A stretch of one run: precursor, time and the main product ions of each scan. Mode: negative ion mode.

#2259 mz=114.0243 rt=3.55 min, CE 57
strong (>30%): 114.0245
medium (5-30%): 69.9990 74.3942 52.4553 86.3551 94.7308

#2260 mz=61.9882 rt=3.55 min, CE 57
strong (>30%): 61.9883

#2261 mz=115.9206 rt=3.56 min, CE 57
strong (>30%): 115.9206 99.9258
weak (<5%): 56.9762

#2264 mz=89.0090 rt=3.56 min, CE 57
strong (>30%): 71.0140 87.0088 67.2582 80.7175 62.6504

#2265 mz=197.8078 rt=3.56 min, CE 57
strong (>30%): 162.8391 197.8080 160.8421
weak (<5%): 154.0705

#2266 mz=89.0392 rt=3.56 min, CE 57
strong (>30%): 71.0139 87.0088
medium (5-30%): 72.9931

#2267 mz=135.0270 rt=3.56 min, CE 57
strong (>30%): 115.0208
weak (<5%): 85.9900

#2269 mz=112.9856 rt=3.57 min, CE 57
strong (>30%): 68.9958
weak (<5%): 112.9855

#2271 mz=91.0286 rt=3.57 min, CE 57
strong (>30%): 91.0286
medium (5-30%): 59.4741 68.3348 61.4598

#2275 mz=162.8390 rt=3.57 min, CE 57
strong (>30%): 162.8391
medium (5-30%): 118.9928 92.9959
weak (<5%): 89.0243 142.9921 119.0502 88.0570 53.9434

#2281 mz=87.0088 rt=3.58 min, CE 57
strong (>30%): 87.0089
medium (5-30%): 52.9140

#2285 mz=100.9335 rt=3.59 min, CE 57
strong (>30%): 100.9335 93.5868 83.4246

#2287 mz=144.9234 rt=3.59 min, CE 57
strong (>30%): 115.9205 80.9955
medium (5-30%): 99.9255 104.9179 74.0731 142.8915

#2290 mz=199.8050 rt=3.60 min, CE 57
strong (>30%): 199.8051 162.8392 164.8361
medium (5-30%): 99.9258
weak (<5%): 61.9885

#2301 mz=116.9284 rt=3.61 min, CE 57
strong (>30%): 116.9286 99.9258
medium (5-30%): 73.0294 100.9260

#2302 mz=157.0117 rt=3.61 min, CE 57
strong (>30%): 89.0244
medium (5-30%): 100.9261
weak (<5%): 99.9257 92.9962 64.9405 71.8887 75.0521 129.0395

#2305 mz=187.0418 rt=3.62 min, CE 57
strong (>30%): 187.0419 115.0208
weak (<5%): 71.0138

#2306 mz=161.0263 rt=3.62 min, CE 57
strong (>30%): 115.0208
medium (5-30%): 116.9283
weak (<5%): 142.9245 99.9259 104.9255 66.0894

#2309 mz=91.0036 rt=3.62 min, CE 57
strong (>30%): 57.3219 76.4005 66.5258

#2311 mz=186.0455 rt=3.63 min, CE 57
strong (>30%): 186.0455 114.0244 115.0208
medium (5-30%): 71.0139

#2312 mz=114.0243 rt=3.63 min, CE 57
strong (>30%): 114.0244
medium (5-30%): 68.9958 69.9991

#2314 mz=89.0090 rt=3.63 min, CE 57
strong (>30%): 71.0138 87.0087 76.4857
medium (5-30%): 74.3532

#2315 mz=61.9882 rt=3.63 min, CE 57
strong (>30%): 61.9882

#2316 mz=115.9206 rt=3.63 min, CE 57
strong (>30%): 115.9206 99.9258
weak (<5%): 98.0601 53.0017

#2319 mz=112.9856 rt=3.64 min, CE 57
strong (>30%): 68.9958
weak (<5%): 112.9855

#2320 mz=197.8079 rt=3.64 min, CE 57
strong (>30%): 162.8391 197.8080 160.8422
weak (<5%): 154.0705

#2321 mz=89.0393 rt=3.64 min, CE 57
strong (>30%): 71.0138 87.0089

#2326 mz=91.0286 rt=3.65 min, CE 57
strong (>30%): 91.0286
medium (5-30%): 75.0817 82.1308 80.5490 53.8928

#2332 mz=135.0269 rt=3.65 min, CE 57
strong (>30%): 115.0207
medium (5-30%): 99.9264

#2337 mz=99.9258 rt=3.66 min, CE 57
strong (>30%): 99.9258
weak (<5%): 68.1711 69.1857 72.9933 69.1897 58.1771 61.4319

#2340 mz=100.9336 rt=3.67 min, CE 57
strong (>30%): 100.9334
medium (5-30%): 85.8661

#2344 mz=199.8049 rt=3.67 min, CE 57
strong (>30%): 199.8050 162.8392 164.8361
medium (5-30%): 99.9257

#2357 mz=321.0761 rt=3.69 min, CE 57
strong (>30%): 238.9758 185.0553 87.9526 153.0661 153.1585 197.0546 97.9322 189.9236

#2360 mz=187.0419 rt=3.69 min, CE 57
strong (>30%): 187.0419 115.0208
weak (<5%): 71.0139

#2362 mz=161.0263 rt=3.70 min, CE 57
strong (>30%): 115.0207 116.9286
medium (5-30%): 99.9258 142.9251
weak (<5%): 93.9399 152.8208 65.9782

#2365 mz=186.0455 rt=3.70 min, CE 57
strong (>30%): 186.0455 114.0244 115.0208
weak (<5%): 71.0139 74.0245 113.9997

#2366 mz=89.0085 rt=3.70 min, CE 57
strong (>30%): 71.0138 87.0087
medium (5-30%): 72.9930 64.9341

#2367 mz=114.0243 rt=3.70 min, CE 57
strong (>30%): 114.0244
medium (5-30%): 69.9991 68.9957 97.9311

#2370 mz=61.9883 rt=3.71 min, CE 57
strong (>30%): 61.9883

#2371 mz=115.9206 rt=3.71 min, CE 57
strong (>30%): 115.9207 99.9258
weak (<5%): 72.5430 113.3502 105.4348 64.7514

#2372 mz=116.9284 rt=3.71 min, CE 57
strong (>30%): 73.0295
medium (5-30%): 116.9286 99.9257 99.0089
weak (<5%): 100.9258

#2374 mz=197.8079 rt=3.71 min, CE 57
strong (>30%): 162.8391 197.8080 160.8421
weak (<5%): 154.0709

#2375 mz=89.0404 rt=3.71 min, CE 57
strong (>30%): 71.0139 87.0088
medium (5-30%): 53.0128

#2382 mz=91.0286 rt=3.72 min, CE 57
strong (>30%): 91.0285
medium (5-30%): 70.9359 60.7950 50.0845 71.1613

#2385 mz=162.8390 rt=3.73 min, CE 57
strong (>30%): 162.8392
medium (5-30%): 118.9925 92.9958
weak (<5%): 142.9926 89.0243 67.0885 119.0506 87.9580

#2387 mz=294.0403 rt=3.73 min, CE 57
strong (>30%): 61.9882
medium (5-30%): 79.8144 149.2800 90.4679 60.3993 123.4101 72.6466 82.4021 66.6659 68.0392 65.3082

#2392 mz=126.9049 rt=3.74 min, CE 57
strong (>30%): 126.9049
weak (<5%): 79.8916

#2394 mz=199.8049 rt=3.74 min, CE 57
strong (>30%): 199.8050 162.8391 164.8360
weak (<5%): 99.9257

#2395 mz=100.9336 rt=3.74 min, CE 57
strong (>30%): 100.9334
medium (5-30%): 62.4910 74.6153

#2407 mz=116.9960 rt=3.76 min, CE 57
strong (>30%): 73.0295
medium (5-30%): 99.0088
weak (<5%): 99.9259

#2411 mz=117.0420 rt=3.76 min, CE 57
strong (>30%): 73.0295
medium (5-30%): 99.0088

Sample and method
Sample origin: Homo sapiens
Acquired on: Thermo Q Exactive HF hybrid Orbitrap
Study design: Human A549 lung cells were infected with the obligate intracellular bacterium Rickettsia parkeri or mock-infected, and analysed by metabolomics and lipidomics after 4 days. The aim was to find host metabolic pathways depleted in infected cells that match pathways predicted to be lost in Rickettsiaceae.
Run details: treatment: mock infection (DMEM only); strain: A549; time: 4 days; material: A549 cells; genotype: Human
Project: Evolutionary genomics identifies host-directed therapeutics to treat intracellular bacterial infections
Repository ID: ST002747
